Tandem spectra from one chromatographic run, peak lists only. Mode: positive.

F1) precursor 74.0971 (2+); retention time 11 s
<peaks>
54.182 [1]
54.202 [1]
56.050 [2]
57.034 [2]
57.045 [2]
57.071 [1]
59.603 [1]
67.711 [1]
67.789 [1]
74.097 [100]
78.010 [1]
78.017 [2]
78.023 [2]
78.031 [2]
78.041 [3]
78.051 [1]
78.057 [1]
80.819 [1]
89.574 [1]
92.500 [1]
93.155 [1]
</peaks>

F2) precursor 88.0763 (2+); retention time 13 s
<peaks>
54.196 [2]
70.066 [36]
77.034 [2]
78.009 [6]
78.021 [11]
78.034 [5]
78.043 [11]
78.053 [4]
88.076 [100]
93.780 [2]
94.638 [2]
94.709 [2]
100.467 [2]
109.247 [2]
109.256 [3]
109.265 [3]
</peaks>

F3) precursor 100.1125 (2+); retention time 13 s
<peaks>
54.090 [8]
54.183 [11]
54.195 [10]
55.055 [59]
56.050 [14]
70.066 [16]
77.987 [10]
78.011 [22]
78.017 [19]
78.023 [43]
78.035 [27]
78.044 [64]
78.053 [22]
78.057 [13]
79.729 [10]
83.086 [100]
93.780 [16]
100.112 [31]
108.785 [22]
108.793 [17]
</peaks>

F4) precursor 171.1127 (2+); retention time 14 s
<peaks>
55.055 [15]
57.058 [6]
72.045 [48]
78.011 [5]
78.022 [17]
78.034 [14]
78.043 [12]
78.057 [6]
83.086 [8]
84.082 [7]
89.071 [41]
108.081 [7]
108.579 [5]
121.881 [4]
121.905 [14]
121.926 [24]
121.945 [8]
121.956 [8]
121.972 [6]
125.108 [66]
171.113 [100]
179.482 [5]
</peaks>

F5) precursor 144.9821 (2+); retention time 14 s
<peaks>
54.195 [5]
62.930 [55]
72.655 [3]
78.008 [6]
78.020 [16]
78.027 [4]
78.032 [13]
78.041 [14]
78.050 [4]
78.055 [7]
93.782 [4]
108.526 [4]
108.535 [4]
121.884 [4]
121.897 [9]
121.908 [9]
121.920 [14]
121.939 [8]
121.950 [13]
121.967 [100]
126.589 [4]
144.982 [16]
</peaks>

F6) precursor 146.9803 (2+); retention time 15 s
<peaks>
54.183 [11]
64.928 [62]
77.999 [9]
78.009 [15]
78.019 [39]
78.029 [13]
78.034 [12]
78.037 [11]
78.042 [39]
78.049 [17]
78.054 [21]
109.290 [14]
109.298 [15]
109.307 [12]
121.883 [12]
121.902 [46]
121.924 [54]
121.938 [14]
121.947 [47]
121.972 [12]
123.964 [100]
146.980 [18]
</peaks>

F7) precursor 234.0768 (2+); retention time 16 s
<peaks>
78.005 [4]
78.012 [4]
78.021 [12]
78.026 [4]
78.032 [9]
78.036 [7]
78.044 [13]
78.049 [5]
78.057 [4]
108.621 [4]
112.074 [16]
121.873 [3]
121.886 [4]
121.905 [11]
121.925 [14]
121.934 [8]
121.950 [11]
144.993 [90]
163.005 [4]
186.019 [3]
215.766 [4]
234.077 [100]
</peaks>

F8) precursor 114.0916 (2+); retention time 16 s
<peaks>
54.182 [3]
54.195 [3]
69.071 [8]
77.997 [4]
78.007 [4]
78.011 [4]
78.021 [12]
78.030 [7]
78.037 [3]
78.042 [14]
78.055 [6]
79.055 [13]
86.072 [3]
96.081 [8]
114.092 [100]
121.883 [3]
121.902 [13]
121.921 [11]
121.932 [4]
121.945 [14]
121.968 [4]
126.543 [3]
</peaks>

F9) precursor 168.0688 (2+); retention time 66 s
<peaks>
58.066 [4]
78.008 [5]
78.013 [5]
78.016 [5]
78.019 [7]
78.025 [6]
78.031 [10]
78.037 [9]
78.046 [15]
78.051 [10]
78.055 [5]
78.060 [4]
109.021 [4]
121.885 [6]
121.908 [16]
121.920 [4]
121.931 [17]
121.948 [16]
121.960 [8]
121.976 [5]
123.011 [9]
168.069 [100]
</peaks>

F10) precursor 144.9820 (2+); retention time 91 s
<peaks>
54.180 [3]
62.930 [52]
78.006 [5]
78.017 [16]
78.022 [4]
78.027 [13]
78.033 [10]
78.041 [10]
78.045 [4]
78.050 [3]
93.784 [4]
94.666 [3]
103.956 [4]
109.249 [5]
109.259 [5]
121.875 [6]
121.897 [15]
121.916 [18]
121.927 [8]
121.941 [12]
121.966 [100]
144.983 [7]
</peaks>

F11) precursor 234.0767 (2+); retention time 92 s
<peaks>
78.007 [3]
78.014 [2]
78.019 [7]
78.035 [5]
78.042 [5]
78.046 [3]
78.051 [4]
109.211 [4]
112.074 [20]
121.881 [2]
121.895 [7]
121.920 [10]
121.929 [3]
121.941 [8]
121.957 [2]
144.993 [100]
163.003 [4]
180.543 [2]
214.136 [4]
234.077 [97]
</peaks>

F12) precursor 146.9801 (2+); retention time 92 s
<peaks>
64.928 [35]
78.007 [12]
78.014 [14]
78.020 [13]
78.028 [19]
78.036 [24]
78.043 [9]
78.047 [15]
78.053 [10]
94.182 [8]
108.652 [9]
121.879 [9]
121.892 [19]
121.904 [13]
121.918 [32]
121.937 [22]
121.948 [8]
121.957 [13]
121.967 [8]
123.965 [100]
126.735 [10]
146.981 [8]
</peaks>

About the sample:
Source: Mus musculus
Instrument: Thermo Q Exactive HF hybrid Orbitrap
Sample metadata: treatment: DRP-104 (sirpiglenastat, DON pro-drug); material: cultured cells; chromatography: HILIC; SeQuant ZIC- pHILIC (150 x 2.1mm, 5um)
Dataset: Targeting Pancreatic Cancer Metabolic Dependencies through Glutamine Antagonism.
